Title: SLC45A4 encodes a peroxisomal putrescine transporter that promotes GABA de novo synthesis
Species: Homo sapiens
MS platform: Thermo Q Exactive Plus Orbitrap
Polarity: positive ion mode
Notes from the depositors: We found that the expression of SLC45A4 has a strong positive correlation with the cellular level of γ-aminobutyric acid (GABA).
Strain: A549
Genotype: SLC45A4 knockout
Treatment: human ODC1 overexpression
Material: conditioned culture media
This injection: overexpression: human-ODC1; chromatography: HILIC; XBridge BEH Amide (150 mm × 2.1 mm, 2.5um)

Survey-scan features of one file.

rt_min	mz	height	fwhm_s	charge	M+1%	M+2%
5.91	327.133	4.8e4	3	-	-	-
5.91	119.085	4.4e4	6	-	-	-
5.91	310.222	4.3e4	11	-	-	-
5.91	209.138	4.1e4	11	-	-	-
5.91	128.071	4.1e4	1	-	-	-
5.91	562.343	4.0e4	8	-	-	-
5.91	124.087	2.2e5	32	-	-	-
5.91	537.144	2.0e5	6	1	22	-
5.91	462.117	1.8e5	5	-	-	-
5.91	281.056	1.8e5	5	-	-	-
5.91	715.304	1.2e5	5	-	-	-
5.91	559.124	8.6e4	7	-	-	-
5.91	284.163	8.1e4	5	-	-	-
5.91	402.233	6.7e4	16	-	-	-
5.91	775.239	6.6e4	4	-	-	-
5.91	169.126	5.8e4	63	-	-	-
5.91	606.370	5.4e4	10	-	-	-
5.91	227.187	4.6e4	2	-	-	-
5.91	385.090	4.5e4	13	-	-	-
5.91	202.144	4.5e4	16	-	-	-
5.91	161.165	4.4e4	40	-	-	-
5.91	228.196	4.2e4	2	-	-	-
5.91	230.248	4.1e4	3	-	-	-
5.91	530.116	4.0e4	4	-	-	-
5.91	166.055	3.8e4	3	-	-	-
5.92	116.144	1.0e5	48	-	-	-
5.92	538.880	7.6e4	21	-	-	-
5.92	570.940	7.3e4	8	-	-	-
5.92	392.171	7.1e4	6	-	-	-
5.92	224.128	1.3e5	47	-	-	-
5.92	521.169	1.1e5	7	-	-	-
5.92	416.249	6.8e4	13	-	-	-
5.92	350.149	6.3e4	5	-	-	-
5.92	227.139	5.0e4	9	-	-	-
5.93	275.047	7.8e4	6	-	-	-
5.93	535.120	7.7e4	5	-	-	-
5.93	335.181	6.6e4	14	-	-	-
5.93	173.129	6.4e4	52	-	-	-
5.93	215.223	5.6e4	25	-	-	-
5.93	117.030	5.4e4	48	-	-	-
5.93	226.165	5.1e4	9	-	-	-
5.93	177.112	5.0e4	2	-	-	-
5.93	272.171	4.7e4	3	-	-	-
5.93	167.118	4.4e4	5	-	-	-
5.93	258.065	1.1e5	6	-	-	-
5.93	240.028	6.9e4	15	-	-	-
5.93	257.179	6.6e4	19	-	-	-
5.93	117.091	4.8e4	13	-	-	-
5.94	318.080	2.0e5	9	-	-	-
5.94	446.143	1.7e5	6	-	-	-
5.94	129.102	1.7e5	25	-	-	-
5.94	198.097	1.0e5	12	-	-	-
5.94	457.116	4.9e4	2	-	-	-
5.94	342.212	4.7e4	2	-	-	-
5.94	416.285	4.4e4	2	-	-	-
5.94	207.159	4.0e4	4	-	-	-
5.94	230.140	3.9e4	8	-	-	-
5.94	401.207	1.1e5	17	-	-	-
5.94	358.207	9.0e4	14	-	-	-
5.94	336.052	8.6e4	8	-	-	-
5.94	295.025	8.1e4	8	-	-	-
5.94	382.139	7.3e4	6	-	-	-
5.94	348.111	6.5e4	5	-	-	-
5.94	253.128	6.1e4	14	-	-	-
5.94	396.166	5.8e4	6	-	-	-
5.94	504.338	5.7e4	16	-	-	-
5.94	222.113	5.6e4	23	-	-	-
5.94	192.123	5.2e4	13	-	-	-
5.94	238.165	5.1e4	125	-	-	-
5.94	407.075	5.1e4	4	-	-	-
5.94	592.390	4.9e4	8	-	-	-
5.94	146.092	4.9e4	4	-	-	-
5.94	182.102	4.3e4	9	-	-	-
5.94	297.021	4.3e4	5	-	-	-
5.94	93.022	3.9e4	9	-	-	-
5.95	116.107	8.9e4	20	-	-	-
5.95	239.222	6.3e4	2	-	-	-
5.95	146.980	6.1e4	19	-	-	-
5.95	277.206	5.8e4	2	-	-	-
5.95	221.078	5.5e4	6	-	-	-
5.95	474.291	5.1e4	6	-	-	-
5.95	237.133	4.4e4	3	-	-	-
5.95	146.081	4.4e4	10	-	-	-
5.95	124.097	4.4e4	7	-	-	-
5.95	576.911	4.2e4	3	-	-	-
5.95	304.285	4.1e4	29	-	-	-
5.96	139.061	1.9e5	59	-	-	-
5.96	139.050	1.7e5	51	-	-	-
5.96	270.155	1.3e5	14	-	-	-
5.96	75.100	6.5e4	46	-	-	-
5.96	325.197	6.2e4	15	-	-	-
5.96	276.914	6.1e4	2	-	-	-
5.96	86.061	5.4e4	282	-	-	-
5.96	134.118	5.2e4	10	-	-	-
5.96	188.128	4.5e4	18	-	-	-
5.96	562.343	4.4e4	8	-	-	-
5.96	182.139	4.3e4	3	-	-	-
5.96	297.217	4.2e4	7	-	-	-
5.96	230.248	3.9e4	2	-	-	-
5.96	221.140	1.4e5	16	-	-	-
